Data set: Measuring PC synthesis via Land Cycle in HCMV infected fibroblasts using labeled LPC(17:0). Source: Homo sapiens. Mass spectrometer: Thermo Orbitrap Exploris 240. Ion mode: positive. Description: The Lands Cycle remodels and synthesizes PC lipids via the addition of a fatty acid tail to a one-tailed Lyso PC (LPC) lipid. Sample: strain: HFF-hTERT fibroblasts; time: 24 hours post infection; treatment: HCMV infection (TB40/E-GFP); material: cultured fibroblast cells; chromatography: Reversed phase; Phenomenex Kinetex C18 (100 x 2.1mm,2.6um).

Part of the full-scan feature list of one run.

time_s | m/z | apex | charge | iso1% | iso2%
353 | 453.336 | 4.7e5 | 1 | 33 | -
353 | 999.802 | 9.9e4 | 1 | 72 | -
353 | 584.942 | 6.9e4 | 2 | 62 | -
353 | 1394.776 | 6.2e4 | 1 | 70 | -
354 | 758.533 | 1.3e5 | - | - | -
354 | 1372.795 | 1.2e5 | 1 | 83 | -
354 | 778.559 | 1.1e5 | - | - | -
354 | 288.922 | 1.1e5 | - | - | -
354 | 744.517 | 9.2e4 | - | - | -
355 | 722.533 | 4.2e5 | 1 | 44 | 16
355 | 326.342 | 7.7e4 | - | - | -
355 | 500.906 | 7.3e4 | - | - | -
355 | 435.322 | 8.2e5 | 1 | 31 | 6
355 | 746.533 | 4.1e5 | 1 | 52 | -
355 | 261.148 | 3.9e5 | 1 | 22 | -
355 | 752.544 | 1.8e5 | 1 | 42 | -
355 | 562.929 | 1.6e5 | - | - | -
355 | 266.284 | 1.6e5 | - | - | -
355 | 618.413 | 9.1e4 | - | - | -
355 | 427.173 | 8.8e4 | - | - | -
355 | 481.254 | 7.5e4 | - | - | -
355 | 648.460 | 7.1e4 | - | - | -
355 | 475.237 | 6.8e4 | - | - | -
355 | 323.295 | 6.2e4 | - | - | -
356 | 1169.714 | 7.9e5 | 1 | 68 | 31
356 | 1191.696 | 4.5e5 | 1 | 53 | 23
356 | 429.240 | 4.2e5 | 1 | 28 | -
356 | 490.389 | 2.8e5 | 1 | 35 | -
356 | 1213.678 | 1.6e5 | 1 | 55 | -
356 | 359.205 | 1.4e5 | - | - | -
356 | 340.321 | 1.3e5 | - | - | -
356 | 788.543 | 9.7e4 | - | - | -
356 | 436.342 | 9.2e4 | - | - | -
356 | 779.563 | 8.1e4 | - | - | -
356 | 422.327 | 7.8e4 | - | - | -
356 | 474.379 | 7.4e4 | - | - | -
356 | 802.560 | 7.1e4 | - | - | -
356 | 543.224 | 6.9e4 | - | - | -
357 | 783.574 | 4.2e5 | 1 | 43 | -
357 | 529.426 | 9.7e4 | - | - | -
357 | 448.269 | 9.6e4 | - | - | -
357 | 814.604 | 9.2e4 | - | - | -
357 | 586.452 | 7.3e4 | - | - | -
357 | 409.162 | 6.7e4 | - | - | -
357 | 1356.800 | 6.7e5 | 1 | 81 | 32
357 | 1378.782 | 6.0e5 | 1 | 79 | 38
357 | 259.190 | 5.8e5 | 1 | 23 | -
357 | 458.420 | 5.1e5 | 1 | 47 | -
357 | 401.342 | 4.3e5 | 1 | 43 | -
357 | 762.564 | 4.2e5 | - | - | -
357 | 720.517 | 3.7e5 | 1 | 46 | -
357 | 1373.827 | 3.7e5 | 1 | 87 | 32
357 | 430.389 | 3.4e5 | 1 | 35 | -
357 | 700.885 | 3.2e5 | 2 | 56 | -
357 | 388.342 | 3.0e5 | 1 | 23 | -
357 | 711.877 | 2.0e5 | 2 | 75 | -
357 | 778.619 | 2.0e5 | - | - | -
357 | 241.180 | 1.7e5 | - | - | -
357 | 383.331 | 1.5e5 | - | - | -
357 | 444.405 | 1.5e5 | - | - | -
357 | 423.323 | 1.3e5 | - | - | -
357 | 462.201 | 1.0e5 | - | - | -
357 | 498.400 | 7.6e4 | - | - | -
357 | 538.386 | 7.3e4 | - | - | -
357 | 737.625 | 6.8e4 | - | - | -
357 | 418.368 | 6.7e4 | - | - | -
358 | 393.298 | 4.8e5 | 1 | 39 | -
358 | 508.188 | 3.5e5 | 1 | 41 | -
358 | 757.596 | 2.0e5 | 1 | 44 | -
358 | 414.431 | 1.8e5 | - | - | -
358 | 532.403 | 1.0e5 | 2 | 55 | -
358 | 540.916 | 1.0e5 | - | - | -
358 | 680.522 | 9.0e4 | - | - | -
358 | 345.336 | 5.6e5 | 1 | 22 | -
358 | 566.442 | 2.4e5 | 1 | 30 | -
358 | 564.402 | 1.2e5 | - | - | -
358 | 502.462 | 1.1e5 | - | - | -
358 | 237.079 | 9.6e4 | - | - | -
358 | 811.531 | 7.1e4 | - | - | -
359 | 571.397 | 6.0e5 | 1 | 35 | -
359 | 369.352 | 2.8e5 | 1 | 26 | -
359 | 691.476 | 2.1e5 | - | - | -
359 | 776.233 | 1.7e5 | 1 | 72 | 54
359 | 763.568 | 1.4e5 | - | - | -
359 | 360.290 | 1.4e5 | - | - | -
359 | 716.530 | 1.0e5 | - | - | -
359 | 411.238 | 9.1e4 | - | - | -
359 | 650.535 | 8.0e4 | - | - | -
359 | 343.263 | 6.3e4 | - | - | -
360 | 1176.203 | 2.0e5 | 1 | 32 | -
360 | 795.667 | 1.8e5 | 1 | 48 | -
360 | 366.324 | 1.3e5 | - | - | -
360 | 1135.710 | 1.2e5 | 1 | 46 | -
360 | 818.590 | 1.0e5 | 1 | 68 | -
360 | 1223.682 | 9.8e4 | 1 | 90 | -
360 | 770.614 | 9.7e4 | - | - | -
360 | 717.472 | 7.7e4 | - | - | -
360 | 259.169 | 7.4e4 | - | - | -
360 | 1198.187 | 6.9e4 | - | - | -
360 | 815.484 | 6.2e4 | - | - | -
